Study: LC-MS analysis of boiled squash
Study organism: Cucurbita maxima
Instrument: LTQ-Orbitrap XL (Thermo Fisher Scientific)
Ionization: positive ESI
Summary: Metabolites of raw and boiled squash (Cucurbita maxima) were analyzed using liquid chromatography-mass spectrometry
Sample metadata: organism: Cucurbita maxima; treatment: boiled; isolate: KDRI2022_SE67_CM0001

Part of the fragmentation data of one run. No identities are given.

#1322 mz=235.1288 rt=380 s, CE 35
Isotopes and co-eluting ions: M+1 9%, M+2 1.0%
mass | abundance
---: | ---:
86.0747 | 36.8
88.0349 | 10.1
106.0580 | 24.2
217.0964 | 100.0
218.2136 | 4.5

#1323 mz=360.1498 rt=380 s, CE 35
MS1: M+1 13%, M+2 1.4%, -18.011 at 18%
mass | abundance
---: | ---:
127.1293 | 2.0
144.9923 | 2.8
162.9578 | 7.7
180.0576 | 4.8
198.0528 | 3.6
288.9611 | 8.0
306.7447 | 2.6
324.7823 | 100.0
342.0422 | 16.1
342.8476 | 9.1

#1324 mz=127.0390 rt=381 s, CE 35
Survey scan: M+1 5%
mass | abundance
---: | ---:
68.9667 | 4.3
71.0424 | 2.1
80.9825 | 2.7
99.0382 | 10.7
109.0070 | 100.0

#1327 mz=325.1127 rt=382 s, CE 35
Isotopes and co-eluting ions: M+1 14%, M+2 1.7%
mass | abundance
---: | ---:
127.0391 | 9.4
145.0235 | 14.1
162.8914 | 21.5
216.8806 | 3.4
223.0692 | 2.4
247.0587 | 3.5
253.1246 | 10.7
259.0989 | 7.6
270.9574 | 30.2
288.1318 | 19.9
288.8937 | 100.0
306.9261 | 8.4

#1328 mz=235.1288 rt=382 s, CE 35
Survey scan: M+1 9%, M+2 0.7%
mass | abundance
---: | ---:
86.0438 | 58.9
87.1099 | 3.3
88.1039 | 10.6
106.0335 | 26.0
217.0817 | 100.0
218.1193 | 5.3

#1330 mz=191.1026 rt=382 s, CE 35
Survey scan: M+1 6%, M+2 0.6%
mass | abundance
---: | ---:
62.0315 | 27.9
128.0439 | 3.7
173.1283 | 100.0
174.1149 | 37.5

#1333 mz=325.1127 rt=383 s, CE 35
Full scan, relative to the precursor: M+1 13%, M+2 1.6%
mass | abundance
---: | ---:
127.1394 | 11.1
144.9439 | 14.8
162.9282 | 22.4
216.9354 | 3.7
223.1715 | 2.8
247.0221 | 4.2
253.0023 | 10.7
257.8608 | 2.1
258.8190 | 15.8
271.0009 | 31.4
288.1986 | 13.4
288.8110 | 100.0
306.9360 | 9.3

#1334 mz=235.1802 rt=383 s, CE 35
mass | abundance
---: | ---:
86.0520 | 100.0
87.1057 | 5.3
88.0374 | 8.9
106.0427 | 22.2
217.1437 | 94.8
218.1923 | 4.8

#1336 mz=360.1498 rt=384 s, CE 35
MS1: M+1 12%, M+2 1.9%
mass | abundance
---: | ---:
127.0588 | 3.9
144.9058 | 5.0
163.0733 | 6.5
180.0005 | 5.9
198.0611 | 3.2
258.8425 | 4.0
276.8005 | 2.3
288.2548 | 2.8
288.9963 | 13.1
306.7888 | 5.5
324.0430 | 15.2
324.8360 | 100.0
342.1129 | 18.7
342.9117 | 26.7

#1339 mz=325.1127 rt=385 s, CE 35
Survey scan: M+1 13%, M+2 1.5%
mass | abundance
---: | ---:
127.1190 | 15.0
134.9984 | 3.8
144.9283 | 20.1
162.9243 | 29.1
216.9484 | 4.7
223.0373 | 4.2
229.2133 | 2.1
240.9919 | 2.4
247.0552 | 5.3
252.9188 | 12.0
258.1689 | 6.8
258.8887 | 15.8
270.9751 | 35.9
288.2878 | 38.7
288.9374 | 100.0
306.9761 | 12.4

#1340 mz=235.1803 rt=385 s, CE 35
mass | abundance
---: | ---:
86.0380 | 100.0
87.0485 | 5.2
88.0433 | 3.8
106.1366 | 10.2
217.0950 | 44.3
218.2348 | 3.0

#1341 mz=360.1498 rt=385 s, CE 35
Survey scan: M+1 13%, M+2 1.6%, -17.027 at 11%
mass | abundance
---: | ---:
127.1127 | 3.6
145.0988 | 2.5
163.0006 | 4.7
180.0264 | 6.3
198.0766 | 4.7
258.8914 | 2.7
276.8211 | 3.5
288.8298 | 14.4
306.8959 | 8.7
324.1251 | 16.4
324.8199 | 100.0
342.0656 | 9.6
342.8078 | 38.9

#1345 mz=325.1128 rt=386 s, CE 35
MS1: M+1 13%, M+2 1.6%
mass | abundance
---: | ---:
97.0690 | 3.4
127.0852 | 18.3
135.0594 | 4.4
144.9745 | 25.2
162.9382 | 38.5
199.1023 | 2.9
217.1047 | 4.8
223.0604 | 4.2
229.1057 | 3.4
240.9150 | 3.4
247.0025 | 6.4
253.0010 | 13.6
258.7439 | 22.6
271.0109 | 43.3
288.3552 | 52.4
288.9699 | 100.0
306.9742 | 14.6

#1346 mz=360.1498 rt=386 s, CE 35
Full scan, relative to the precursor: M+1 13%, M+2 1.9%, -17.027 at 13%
mass | abundance
---: | ---:
127.1378 | 2.4
144.9753 | 2.8
163.0309 | 4.1
180.0544 | 4.9
198.0285 | 4.9
276.8600 | 3.1
289.0004 | 10.1
306.3605 | 2.7
307.0417 | 6.1
324.7619 | 100.0
341.7726 | 6.2
342.7740 | 42.0

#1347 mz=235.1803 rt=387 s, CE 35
mass | abundance
---: | ---:
86.0664 | 100.0
87.0621 | 6.1
88.0161 | 2.5
106.1193 | 5.1
217.1252 | 29.5

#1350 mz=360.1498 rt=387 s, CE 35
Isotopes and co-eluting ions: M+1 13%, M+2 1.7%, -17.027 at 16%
mass | abundance
---: | ---:
127.1294 | 3.6
145.0847 | 2.6
162.9546 | 4.7
180.0699 | 6.3
198.0448 | 5.9
258.8562 | 2.9
276.8767 | 3.4
288.2972 | 3.2
289.0727 | 12.0
306.2722 | 2.2
307.0147 | 8.9
323.3543 | 4.4
324.1643 | 14.4
324.8267 | 100.0
342.0349 | 10.1
342.8055 | 46.1

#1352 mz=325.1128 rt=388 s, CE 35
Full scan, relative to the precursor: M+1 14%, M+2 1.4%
mass | abundance
---: | ---:
97.0899 | 2.8
127.0232 | 15.4
144.9348 | 22.2
163.0877 | 28.2
199.0930 | 2.1
217.0945 | 2.9
223.0724 | 3.1
229.1783 | 2.1
247.0605 | 3.3
252.9541 | 9.0
258.7837 | 19.0
271.0065 | 33.5
288.0848 | 18.5
288.8880 | 100.0
307.0797 | 8.4

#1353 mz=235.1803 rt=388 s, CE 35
mass | abundance
---: | ---:
86.0354 | 100.0
87.0715 | 5.4
106.0427 | 2.6
217.0443 | 18.7

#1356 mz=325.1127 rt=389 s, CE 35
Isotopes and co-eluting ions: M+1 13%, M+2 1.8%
mass | abundance
---: | ---:
127.0700 | 17.0
145.0126 | 25.9
163.0227 | 34.3
199.0370 | 2.1
216.8822 | 3.6
223.1826 | 2.5
229.1371 | 2.1
247.0748 | 5.5
252.9781 | 12.1
258.8415 | 21.2
270.9740 | 37.0
287.0072 | 2.2
288.3184 | 34.8
288.9461 | 100.0
306.9882 | 9.3

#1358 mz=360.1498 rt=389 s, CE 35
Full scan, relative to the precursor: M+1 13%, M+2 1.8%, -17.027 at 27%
mass | abundance
---: | ---:
127.1542 | 3.0
144.9793 | 3.1
162.9078 | 5.1
180.0069 | 7.0
198.1415 | 6.1
259.0128 | 3.5
276.9322 | 5.1
289.0976 | 12.3
306.7746 | 13.2
324.1283 | 23.0
324.8267 | 100.0
341.3874 | 2.9
342.6746 | 72.4

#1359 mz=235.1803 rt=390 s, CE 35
mass | abundance
---: | ---:
86.0524 | 100.0
87.0693 | 4.9
217.0768 | 11.2

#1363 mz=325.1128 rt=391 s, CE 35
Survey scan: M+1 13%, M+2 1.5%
mass | abundance
---: | ---:
97.0527 | 3.1
127.0495 | 14.1
144.9912 | 21.2
163.0955 | 27.6
216.8803 | 2.9
247.1010 | 5.1
253.0023 | 11.2
258.7655 | 16.7
270.9706 | 32.6
287.9874 | 16.5
288.8385 | 100.0
306.9805 | 6.8

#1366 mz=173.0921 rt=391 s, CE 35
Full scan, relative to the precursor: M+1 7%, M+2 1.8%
mass | abundance
---: | ---:
70.0029 | 2.1
85.0475 | 11.2
114.1040 | 2.6
127.0613 | 40.7
131.0532 | 100.0
144.0500 | 19.7
155.0324 | 39.7

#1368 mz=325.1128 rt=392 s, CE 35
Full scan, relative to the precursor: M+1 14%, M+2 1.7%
mass | abundance
---: | ---:
97.0847 | 2.8
127.0548 | 14.2
145.0408 | 21.4
163.0071 | 35.6
216.9822 | 2.7
223.2124 | 3.0
247.0385 | 4.4
252.9712 | 9.8
258.7768 | 16.7
270.9927 | 31.8
288.1354 | 19.8
288.8472 | 100.0
306.9368 | 8.9

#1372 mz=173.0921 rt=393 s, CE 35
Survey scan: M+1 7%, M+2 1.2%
mass | abundance
---: | ---:
70.0836 | 2.3
85.0639 | 10.2
114.0257 | 2.8
127.0600 | 39.8
131.0512 | 100.0
144.0382 | 16.8
155.0742 | 39.5

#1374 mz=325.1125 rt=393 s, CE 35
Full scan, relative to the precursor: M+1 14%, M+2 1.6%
mass | abundance
---: | ---:
97.0516 | 3.6
127.0593 | 18.5
144.9759 | 26.4
162.9722 | 42.5
199.1298 | 2.2
216.8640 | 4.2
223.0514 | 3.6
229.0779 | 2.4
240.9831 | 2.1
247.0553 | 5.2
252.9462 | 13.6
258.7286 | 22.3
271.0455 | 43.2
282.0323 | 3.4
288.9731 | 100.0
307.1484 | 7.8

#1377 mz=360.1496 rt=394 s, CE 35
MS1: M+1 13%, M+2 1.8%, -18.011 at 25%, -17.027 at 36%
mass | abundance
---: | ---:
127.0378 | 3.1
144.9464 | 3.7
163.0623 | 5.2
180.0107 | 6.8
198.1400 | 6.3
276.7844 | 4.1
288.2466 | 2.9
288.9746 | 12.2
306.8126 | 12.4
324.7678 | 100.0
342.2279 | 18.8
342.8511 | 51.5

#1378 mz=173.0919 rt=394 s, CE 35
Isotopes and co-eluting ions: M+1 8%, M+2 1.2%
mass | abundance
---: | ---:
70.0961 | 2.2
85.0485 | 11.0
114.0646 | 2.9
127.1042 | 41.1
131.0663 | 100.0
144.0366 | 16.3
155.0375 | 41.7

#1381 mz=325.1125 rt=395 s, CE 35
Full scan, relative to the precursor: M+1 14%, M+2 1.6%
mass | abundance
---: | ---:
97.1220 | 3.1
127.0100 | 14.7
144.9505 | 21.7
162.9930 | 36.0
216.9417 | 3.1
222.9621 | 3.8
247.1836 | 4.3
252.9516 | 11.2
258.0936 | 2.7
258.9724 | 17.8
270.9562 | 36.2
288.1101 | 26.0
288.8568 | 100.0
307.0084 | 8.6

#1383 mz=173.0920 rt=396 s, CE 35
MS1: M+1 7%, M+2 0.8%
mass | abundance
---: | ---:
70.0284 | 2.1
85.0450 | 11.0
114.0368 | 3.0
127.0633 | 42.9
128.1291 | 2.9
131.0589 | 100.0
132.1513 | 5.2
144.0803 | 18.8
155.0356 | 38.8
156.0640 | 3.3

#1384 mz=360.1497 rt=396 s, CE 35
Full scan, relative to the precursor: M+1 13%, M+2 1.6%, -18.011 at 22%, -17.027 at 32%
mass | abundance
---: | ---:
126.9875 | 5.2
145.0234 | 5.6
162.9384 | 8.8
180.0093 | 7.6
198.0562 | 5.0
258.9200 | 3.9
276.6972 | 5.6
288.8529 | 18.7
305.9795 | 3.7
306.9556 | 11.3
324.0099 | 15.5
324.8651 | 100.0
341.1809 | 2.7
342.2881 | 25.1
342.9748 | 47.7

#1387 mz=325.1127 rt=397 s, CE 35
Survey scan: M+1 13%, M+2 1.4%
mass | abundance
---: | ---:
97.0677 | 2.8
127.0368 | 13.4
145.1468 | 16.3
163.0746 | 25.1
216.9331 | 2.8
223.1790 | 2.7
246.9837 | 4.3
253.1178 | 7.5
258.1660 | 3.6
258.8719 | 13.7
270.9882 | 33.0
287.1666 | 2.1
288.0568 | 11.3
288.8430 | 100.0
306.9807 | 8.7

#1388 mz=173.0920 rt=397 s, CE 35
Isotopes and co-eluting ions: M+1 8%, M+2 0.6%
mass | abundance
---: | ---:
70.1009 | 2.3
85.0549 | 11.0
114.0768 | 2.7
127.0646 | 42.5
128.1135 | 3.3
131.0448 | 100.0
132.1443 | 6.5
144.0107 | 18.9
155.0850 | 40.3
156.1811 | 3.7

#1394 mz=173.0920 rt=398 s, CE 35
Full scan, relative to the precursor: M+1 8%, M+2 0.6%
mass | abundance
---: | ---:
114.1545 | 2.5
127.0880 | 39.8
128.1145 | 3.2
131.0860 | 100.0
132.0723 | 5.6
144.0385 | 17.5
155.0573 | 40.1
156.0243 | 3.2

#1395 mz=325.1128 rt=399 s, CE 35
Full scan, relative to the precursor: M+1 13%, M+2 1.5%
mass | abundance
---: | ---:
97.1065 | 2.7
127.1152 | 15.0
144.9968 | 17.9
162.9731 | 31.6
199.0502 | 2.0
217.0103 | 2.3
247.0722 | 4.6
253.0903 | 8.2
258.1162 | 4.3
258.8813 | 13.2
270.9632 | 27.7
287.9092 | 13.0
288.8393 | 100.0
307.1741 | 5.9

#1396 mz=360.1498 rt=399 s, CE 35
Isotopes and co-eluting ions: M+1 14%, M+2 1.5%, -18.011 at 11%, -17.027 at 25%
mass | abundance
---: | ---:
127.0904 | 5.1
145.1337 | 4.1
163.0220 | 8.1
180.0222 | 7.3
198.0938 | 6.0
258.9327 | 3.7
276.9244 | 4.7
288.8464 | 18.8
305.9652 | 2.7
306.8801 | 11.5
324.0314 | 18.5
324.9133 | 100.0
341.3991 | 3.2
342.7078 | 70.7

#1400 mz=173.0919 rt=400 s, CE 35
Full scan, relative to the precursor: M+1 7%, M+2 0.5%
mass | abundance
---: | ---:
70.0915 | 2.4
85.0532 | 11.2
114.1255 | 2.6
127.0739 | 38.4
128.1600 | 3.1
131.0390 | 100.0
132.0727 | 5.5
144.0341 | 16.4
155.0693 | 37.3
156.1432 | 3.1

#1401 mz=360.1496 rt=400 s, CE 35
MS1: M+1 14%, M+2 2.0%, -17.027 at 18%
mass | abundance
---: | ---:
127.0419 | 2.2
144.9157 | 2.9
163.0170 | 4.0
180.0121 | 5.8
197.9956 | 5.3
276.9134 | 5.0
288.3434 | 3.9
289.0201 | 10.2
306.0361 | 2.4
306.9328 | 10.0
323.8579 | 12.8
324.7419 | 100.0
341.3824 | 2.8
342.7148 | 69.2

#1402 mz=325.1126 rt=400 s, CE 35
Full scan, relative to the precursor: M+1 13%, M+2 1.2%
mass | abundance
---: | ---:
127.0987 | 24.2
135.0415 | 2.1
144.8883 | 38.7
162.9870 | 60.5
222.8734 | 2.7
243.0184 | 2.9
252.7147 | 3.6
259.2237 | 4.7
270.9726 | 32.7
288.7743 | 100.0
306.8250 | 7.1

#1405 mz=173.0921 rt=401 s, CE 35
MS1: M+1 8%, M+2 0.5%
mass | abundance
---: | ---:
85.0100 | 10.2
114.0085 | 2.7
127.0701 | 38.9
128.1117 | 2.6
131.0470 | 100.0
132.0938 | 6.1
144.0334 | 16.6
155.0831 | 37.4
156.0842 | 3.0

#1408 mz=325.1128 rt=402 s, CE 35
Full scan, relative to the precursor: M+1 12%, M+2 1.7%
mass | abundance
---: | ---:
98.8517 | 5.3
127.0290 | 18.5
137.9930 | 7.7
145.0580 | 43.2
162.9499 | 100.0
190.9076 | 2.6
192.9850 | 6.3
199.1112 | 4.4
222.9761 | 2.5
229.0883 | 4.4
235.0890 | 2.5
240.1105 | 5.3
243.0712 | 8.7
253.2267 | 35.2
257.2996 | 11.6
259.0813 | 4.1
264.8277 | 4.5
269.2184 | 4.3
270.9359 | 98.2
288.3610 | 8.7
289.0413 | 91.6
307.1017 | 18.9

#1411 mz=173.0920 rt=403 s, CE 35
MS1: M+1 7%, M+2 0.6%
mass | abundance
---: | ---:
69.9828 | 2.5
85.0473 | 12.0
114.1391 | 2.2
127.0983 | 42.1
128.0826 | 2.9
131.0468 | 100.0
132.0610 | 7.0
144.0477 | 17.6
155.0289 | 41.1
156.1088 | 3.5

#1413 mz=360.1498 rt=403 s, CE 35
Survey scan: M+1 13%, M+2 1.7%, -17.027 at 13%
mass | abundance
---: | ---:
127.1104 | 4.2
144.9740 | 3.1
162.9644 | 4.6
180.0177 | 6.1
198.2021 | 5.0
259.0730 | 2.6
276.0901 | 2.2
276.8293 | 5.1
289.0104 | 12.9
306.0316 | 2.1
306.8171 | 12.8
323.9977 | 15.6
324.8552 | 100.0
342.7052 | 72.6

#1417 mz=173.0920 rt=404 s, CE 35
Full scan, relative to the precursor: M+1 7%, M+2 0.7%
mass | abundance
---: | ---:
70.0439 | 2.2
85.1200 | 10.7
114.1207 | 2.7
127.0710 | 40.1
131.0600 | 100.0
132.0843 | 6.6
144.0361 | 18.6
155.0294 | 37.4
156.1042 | 3.5

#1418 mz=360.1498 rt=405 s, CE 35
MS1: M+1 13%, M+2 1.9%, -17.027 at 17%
mass | abundance
---: | ---:
126.9968 | 3.4
144.9772 | 3.7
162.9479 | 4.6
180.0420 | 6.1
198.1505 | 6.2
258.9628 | 3.1
276.8608 | 5.3
288.1688 | 2.0
288.9961 | 12.6
306.8774 | 10.3
324.0264 | 20.8
324.8268 | 100.0
342.1359 | 16.5
342.9158 | 57.3

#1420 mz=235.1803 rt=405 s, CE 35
mass | abundance
---: | ---:
86.0387 | 100.0

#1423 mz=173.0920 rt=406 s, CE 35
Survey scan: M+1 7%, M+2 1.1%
mass | abundance
---: | ---:
70.0991 | 2.1
85.0803 | 11.3
114.0491 | 3.0
127.0853 | 42.8
128.0486 | 2.7
131.0370 | 100.0
132.1341 | 6.3
144.0283 | 18.1
155.0686 | 41.0
156.0648 | 3.5

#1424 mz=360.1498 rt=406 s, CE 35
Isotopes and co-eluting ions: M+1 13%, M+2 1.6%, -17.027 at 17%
mass | abundance
---: | ---:
127.0770 | 3.0
145.0896 | 2.4
162.9439 | 5.1
179.9978 | 5.2
198.1261 | 4.8
258.8678 | 3.3
276.8542 | 4.4
289.1057 | 10.8
306.2979 | 2.6
306.9694 | 9.0
323.3452 | 2.9
324.7328 | 100.0
341.1743 | 2.1
342.1206 | 11.1
342.8613 | 51.7

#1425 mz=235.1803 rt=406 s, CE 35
mass | abundance
---: | ---:
86.0592 | 100.0
87.1244 | 5.2

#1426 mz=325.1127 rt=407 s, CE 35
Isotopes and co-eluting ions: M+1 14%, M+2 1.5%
mass | abundance
---: | ---:
96.9801 | 4.2
126.9742 | 39.8
133.0885 | 2.6
145.0155 | 35.9
149.1976 | 2.9
163.0439 | 60.4
196.2457 | 2.5
209.1613 | 2.3
226.0378 | 2.5
229.0906 | 3.8
242.8135 | 6.0
247.1979 | 4.8
259.0059 | 6.6
270.9621 | 35.6
276.0653 | 5.0
279.2811 | 7.5
281.8394 | 2.8
288.9086 | 100.0
295.0428 | 11.4
307.1430 | 3.9

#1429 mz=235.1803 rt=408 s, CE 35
mass | abundance
---: | ---:
86.0526 | 100.0
87.1020 | 5.2

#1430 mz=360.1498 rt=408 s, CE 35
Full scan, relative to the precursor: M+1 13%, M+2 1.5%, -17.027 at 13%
mass | abundance
---: | ---:
127.0332 | 3.3
145.0107 | 3.9
162.9815 | 3.9
180.0179 | 6.8
198.0770 | 6.2
258.9066 | 3.1
276.7303 | 5.9
289.0107 | 14.7
306.1154 | 2.9
306.9463 | 11.9
324.0215 | 15.3
324.7660 | 100.0
341.1999 | 2.2
342.0589 | 14.4
342.8072 | 61.3

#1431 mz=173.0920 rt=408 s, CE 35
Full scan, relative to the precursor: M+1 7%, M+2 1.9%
mass | abundance
---: | ---:
70.0541 | 2.6
114.1267 | 3.2
127.0694 | 42.6
131.0468 | 100.0
132.1324 | 7.8
144.0392 | 17.2
155.0973 | 40.2
156.0808 | 4.9

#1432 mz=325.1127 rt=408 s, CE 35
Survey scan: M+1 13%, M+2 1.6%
mass | abundance
---: | ---:
97.0752 | 5.0
121.1135 | 2.1
127.0680 | 21.1
141.0537 | 3.3
145.0583 | 40.6
162.9459 | 100.0
164.9653 | 4.6
222.2310 | 2.1
234.8955 | 6.1
238.1352 | 10.8
246.8838 | 2.8
252.9991 | 2.8
257.8601 | 2.7
258.7253 | 4.9
264.9784 | 12.2
270.8574 | 36.8
282.3316 | 2.5
288.0711 | 13.9
288.9872 | 59.5
295.0577 | 7.6
306.3710 | 9.4

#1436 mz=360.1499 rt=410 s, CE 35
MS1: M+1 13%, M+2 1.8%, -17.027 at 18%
mass | abundance
---: | ---:
127.0820 | 3.7
145.0745 | 3.6
163.0383 | 4.4
180.0207 | 6.4
198.0214 | 6.2
258.8809 | 3.1
288.3562 | 3.2
289.0467 | 13.0
306.2439 | 2.0
306.8675 | 10.5
324.0078 | 17.1
324.8461 | 100.0
341.9760 | 12.0
342.8438 | 66.7

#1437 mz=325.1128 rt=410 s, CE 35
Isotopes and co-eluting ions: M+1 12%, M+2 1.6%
mass | abundance
---: | ---:
97.0444 | 5.4
109.1155 | 3.2
112.0856 | 7.3
126.9623 | 20.9
145.0152 | 34.4
162.8921 | 62.5
193.0914 | 2.3
223.0476 | 2.3
229.1427 | 2.1
247.0276 | 4.0
252.9968 | 11.1
258.0671 | 4.1
258.9575 | 13.9
270.9413 | 39.9
272.0911 | 3.9
278.9150 | 3.5
286.9995 | 2.8
288.2941 | 20.3
288.9378 | 100.0
305.1118 | 6.7
306.2202 | 16.7
307.0753 | 13.0

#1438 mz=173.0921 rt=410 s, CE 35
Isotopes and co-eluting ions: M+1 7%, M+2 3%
mass | abundance
---: | ---:
70.0624 | 2.7
85.0134 | 11.1
114.0875 | 2.6
127.0915 | 42.7
131.0338 | 100.0
144.0531 | 16.6
155.0788 | 43.3
156.1044 | 3.2

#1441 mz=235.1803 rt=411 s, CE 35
mass | abundance
---: | ---:
86.0560 | 100.0
87.0559 | 6.0

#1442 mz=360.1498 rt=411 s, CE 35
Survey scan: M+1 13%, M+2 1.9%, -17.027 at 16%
mass | abundance
---: | ---:
127.0217 | 3.6
145.0020 | 4.3
163.0203 | 5.0
179.9770 | 6.9
198.0371 | 5.8
258.7804 | 3.7
276.7731 | 5.5
288.8527 | 15.8
306.8998 | 12.7
324.0844 | 23.7
324.7596 | 100.0
341.6703 | 5.1
342.7125 | 72.6

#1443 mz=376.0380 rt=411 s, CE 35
mass | abundance
---: | ---:
307.9467 | 100.0
308.9666 | 5.4
